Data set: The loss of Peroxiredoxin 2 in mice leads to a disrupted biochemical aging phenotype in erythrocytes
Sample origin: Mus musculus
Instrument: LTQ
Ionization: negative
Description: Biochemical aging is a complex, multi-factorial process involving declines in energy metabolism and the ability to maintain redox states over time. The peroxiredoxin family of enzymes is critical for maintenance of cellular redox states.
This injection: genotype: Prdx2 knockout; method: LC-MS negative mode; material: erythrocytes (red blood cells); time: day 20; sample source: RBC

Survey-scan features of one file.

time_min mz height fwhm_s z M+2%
4.85 181.1 4.3e3 35 - -
4.85 420.3 2.3e3 4 - -
4.85 626.1 2.0e3 2 - -
4.85 444.5 1.8e3 3 - -
4.85 470.0 1.8e3 3 - -
4.85 355.4 1.8e3 3 - -
4.85 818.3 1.7e3 2 - -
4.85 563.1 1.6e3 6 - -
4.85 410.6 1.5e3 3 - -
4.85 511.2 1.4e3 3 - -
4.86 144.3 8.1e3 4 - -
4.86 343.5 6.9e3 2 - -
4.86 370.2 3.1e3 4 - -
4.86 559.7 2.5e3 5 - -
4.86 502.7 2.2e3 4 - -
4.86 489.8 2.1e3 3 - -
4.86 412.0 2.0e3 4 - -
4.86 539.4 2.0e3 4 - -
4.86 430.5 1.7e3 3 - -
4.86 435.5 1.6e3 7 - -
4.86 405.3 1.4e3 8 - -
4.86 586.8 1.4e3 8 - -
4.86 345.5 1.3e4 2 1 -
4.86 344.5 9.6e3 1 - -
4.86 238.1 8.7e3 2 - -
4.86 342.4 7.3e3 3 - -
4.86 341.5 3.2e3 3 - -
4.86 340.5 3.1e3 4 - -
4.86 462.8 2.4e3 3 - -
4.86 384.5 2.2e3 8 - -
4.86 385.5 1.8e3 7 - -
4.86 450.8 1.6e3 7 - -
4.86 467.7 1.5e3 8 - -
4.86 617.4 1.5e3 5 - -
4.86 583.4 1.4e3 3 - -
4.86 592.3 1.3e3 5 - -
4.86 582.3 1.3e3 9 - -
4.87 272.9 2.9e3 5 - -
4.87 332.4 2.6e3 3 - -
4.87 335.7 2.4e3 4 - -
